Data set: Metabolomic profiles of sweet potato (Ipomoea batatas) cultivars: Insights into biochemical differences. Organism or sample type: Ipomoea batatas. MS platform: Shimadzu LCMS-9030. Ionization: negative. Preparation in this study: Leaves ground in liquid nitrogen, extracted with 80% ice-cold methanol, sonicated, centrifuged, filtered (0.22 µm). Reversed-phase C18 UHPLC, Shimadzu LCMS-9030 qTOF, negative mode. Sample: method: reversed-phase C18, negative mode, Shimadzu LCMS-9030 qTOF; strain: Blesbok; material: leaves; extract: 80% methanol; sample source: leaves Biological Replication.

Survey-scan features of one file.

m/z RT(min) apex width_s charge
423.8988 8.34 1.5e3 2 2
424.0641 8.34 1.2e3 6 3
424.1382 8.34 9.4e2 6 -
425.5121 8.34 8.9e2 2 -
848.5165 8.34 2.8e3 7 -
423.8307 8.34 2.2e3 1 -
424.6997 8.34 1.6e3 9 -
937.4841 8.34 9.8e2 9 1
279.1636 8.34 9.5e2 2 -
425.1144 8.34 9.4e2 10 -
424.8683 8.34 9.4e2 8 -
424.6515 8.35 1.7e3 11 -
425.6207 8.35 1.1e3 8 -
256.2370 8.35 1.0e3 10 -
425.1408 8.35 9.8e2 11 -
447.3747 8.35 1.6e3 3 -
423.6583 8.35 1.5e3 5 -
424.4293 8.35 1.1e3 5 -
425.1697 8.35 9.2e2 11 -
423.5829 8.35 2.3e3 6 3
424.3586 8.35 2.0e3 4 -
424.6273 8.35 1.5e3 7 -
424.6075 8.35 1.4e3 12 -
424.1669 8.35 1.2e3 5 -
421.4485 8.35 1.1e3 3 -
423.6893 8.36 2.6e3 2 -
563.1702 8.36 1.3e3 10 -
424.5299 8.36 1.3e3 11 -
423.8082 8.36 1.7e3 5 -
424.5813 8.36 1.6e3 11 -
424.8425 8.36 9.8e2 10 -
423.7374 8.37 2.3e3 5 -
426.2608 8.37 2.6e3 11 -
849.5193 8.37 1.0e3 5 -
870.4986 8.37 3.5e3 9 -
521.2298 8.37 2.7e3 12 1
423.7138 8.37 1.6e3 3 -
421.6010 8.37 1.3e3 2 -
564.1779 8.37 1.1e3 10 1
425.0063 8.37 9.5e2 12 -
423.6254 8.37 8.9e2 2 3
424.4788 8.38 1.8e3 12 1
424.0193 8.38 1.7e3 6 -
423.2096 8.38 1.4e3 2 -
425.6494 8.38 1.1e3 4 -
424.6773 8.38 1.6e3 10 -
481.2111 8.38 2.3e3 20 -
543.2112 8.38 1.5e3 11 -
424.5541 8.38 1.5e3 11 -
423.7904 8.38 1.4e3 9 -
559.2278 8.39 3.5e3 21 -
421.3376 8.39 1.0e3 2 -
424.7518 8.39 1.8e3 11 -
474.2713 8.39 9.3e2 5 -
425.3689 8.39 8.9e2 6 -
423.6095 8.40 1.4e3 4 -
424.1567 8.40 1.3e3 3 -
493.2463 8.40 1.2e3 13 -
424.3975 8.40 9.6e2 3 -
424.1945 8.41 1.6e3 9 -
423.8231 8.41 1.2e3 3 -
423.1999 8.42 1.3e3 2 -
423.8379 8.42 1.3e3 2 -
473.2684 8.42 2.8e3 9 -
509.2893 8.42 1.4e3 7 -
508.2298 8.43 1.1e3 25 -
423.8969 8.43 2.0e3 1 -
423.9858 8.43 1.4e3 2 -
421.3697 8.43 1.3e3 2 -
423.6275 8.44 1.2e3 2 -
423.5913 8.44 1.8e3 2 -
423.8028 8.44 1.4e3 1 -
788.5827 8.44 1.3e3 12 -
424.8939 8.44 1.0e3 2 -
423.8672 8.45 2.1e3 1 -
424.1706 8.45 8.9e2 1 -
327.2909 8.46 1.6e3 6 -
423.5181 8.46 9.4e2 10 -
424.3510 8.46 1.1e3 5 -
256.1781 8.47 1.2e3 3 -
756.5102 8.47 1.1e3 12 -
424.0317 8.47 1.0e3 4 -
874.5270 8.47 2.2e3 18 -
423.4509 8.47 1.1e3 1 -
423.5789 8.47 1.0e3 2 -
779.5486 8.48 1.3e3 14 -
740.5705 8.48 3.4e3 18 -
835.5232 8.48 1.2e3 7 1
423.5555 8.48 1.4e3 2 -
423.9350 8.48 1.1e3 3 -
424.3757 8.49 2.1e3 3 -
423.8439 8.49 1.4e3 2 -
424.0786 8.49 9.6e2 3 -
423.7569 8.49 2.2e3 2 -
409.3120 8.49 1.7e3 4 -
836.5673 8.49 1.1e3 12 -
461.2682 8.49 1.4e3 8 -
437.2676 8.49 9.6e2 12 -
583.3173 8.50 1.5e3 7 -
741.5736 8.50 1.8e3 17 -
423.8919 8.50 1.4e3 2 -
424.0954 8.50 1.2e3 3 -
423.7999 8.50 1.1e3 1 -
560.2315 8.50 9.2e2 22 -
778.5465 8.50 2.6e3 17 -
423.4843 8.50 1.7e3 1 3
321.2107 8.51 1.0e3 7 -
423.4972 8.51 1.2e3 1 -
341.2701 8.51 1.1e3 4 -
423.7459 8.52 1.3e3 2 -
424.3815 8.53 2.4e3 2 -
870.5257 8.53 1.4e3 1 -
423.8612 8.54 1.1e3 2 3
424.3509 8.54 9.7e2 3 -
435.2525 8.55 2.2e3 7 -
423.7295 8.56 1.3e3 1 -
423.5763 8.56 9.8e2 1 -
627.2155 8.57 1.4e3 21 -
423.9156 8.57 1.3e3 2 -
423.8905 8.57 1.0e3 5 -
424.1684 8.57 1.0e3 4 -
423.7971 8.57 1.4e3 3 -
423.4789 8.57 1.7e3 5 -
423.7676 8.57 1.1e3 2 -
412.1931 8.58 2.1e3 11 1
431.1956 8.58 1.9e3 9 -
470.1987 8.58 1.3e3 9 -
650.4607 8.60 2.1e3 4 -
402.1642 8.60 1.5e3 6 -
651.4546 8.60 1.4e3 10 1
385.1928 8.60 9.4e2 3 -
423.3764 8.60 2.9e3 16 -
895.5108 8.60 1.8e3 7 -
423.7506 8.60 9.1e2 3 -
384.1934 8.61 1.9e3 8 -
423.9163 8.62 1.2e3 1 -
423.7062 8.62 9.8e2 3 -
550.1973 8.62 1.2e3 10 -
603.2020 8.62 9.8e2 9 -
896.5162 8.62 9.1e2 6 -
423.6896 8.62 1.1e3 1 -
518.2595 8.64 3.1e3 11 1
452.2763 8.64 1.4e3 8 -
653.2312 8.64 1.2e3 10 -
449.4744 8.64 1.7e3 1 -
423.8580 8.64 1.1e3 2 -
549.1943 8.65 3.0e3 11 -
281.1877 8.65 3.2e3 3 -
281.2489 8.65 1.7e3 10 -
921.5254 8.66 1.1e3 8 -
449.8002 8.66 1.1e3 1 -
585.2435 8.66 2.3e3 12 -
449.5595 8.66 9.4e2 4 -
424.3753 8.67 1.1e3 3 -
449.8742 8.67 9.8e2 2 -
449.4912 8.67 1.2e3 2 3
423.8618 8.67 9.1e2 1 -
507.2263 8.68 1.6e3 11 -
547.2452 8.68 1.2e3 12 -
449.7141 8.68 9.2e2 1 -
423.4750 8.68 1.0e3 2 -
449.5217 8.68 9.4e2 3 -
449.7528 8.68 9.4e2 2 -
509.2899 8.69 1.0e3 9 -
450.1167 8.70 1.1e3 2 -
281.1857 8.70 2.3e3 5 -
281.1596 8.71 1.2e3 3 -
449.8614 8.72 1.0e3 1 -
450.4014 8.72 1.4e3 2 -
450.3719 8.72 1.6e3 2 -
449.3964 8.73 2.6e3 13 -
966.3924 8.73 2.5e3 10 -
968.3912 8.73 1.4e3 9 -
449.5104 8.73 1.1e3 2 -
962.3966 8.74 2.5e3 11 -
449.7138 8.74 9.9e2 2 -
960.3990 8.74 1.3e3 9 -
964.3951 8.75 3.0e3 10 -
450.3870 8.76 2.1e3 1 -
998.3735 8.77 1.3e3 9 -
116.9280 8.78 3.6e3 208 -
100.9331 8.78 2.4e3 91 -
515.3546 8.79 1.6e3 4 -
144.9231 8.79 1.1e3 10 -
395.2267 8.80 1.5e3 4 1
115.9203 8.80 3.2e3 72 -
450.3878 8.82 1.4e3 2 -
281.1793 8.82 1.2e3 1 -
480.3105 8.84 2.2e3 8 -
815.5012 8.85 1.0e3 23 -
450.4000 8.85 9.5e2 2 -
281.1808 8.86 1.0e3 2 -
822.5479 8.89 2.1e3 9 -
811.5155 8.89 1.2e3 9 -
821.5438 8.90 3.5e3 11 -
541.2722 8.95 9.6e2 8 -
449.3931 8.99 1.1e3 3 -
132.9230 9.02 9.3e2 4 -
515.2789 9.02 3.6e3 14 -
709.3372 9.02 1.6e3 10 -
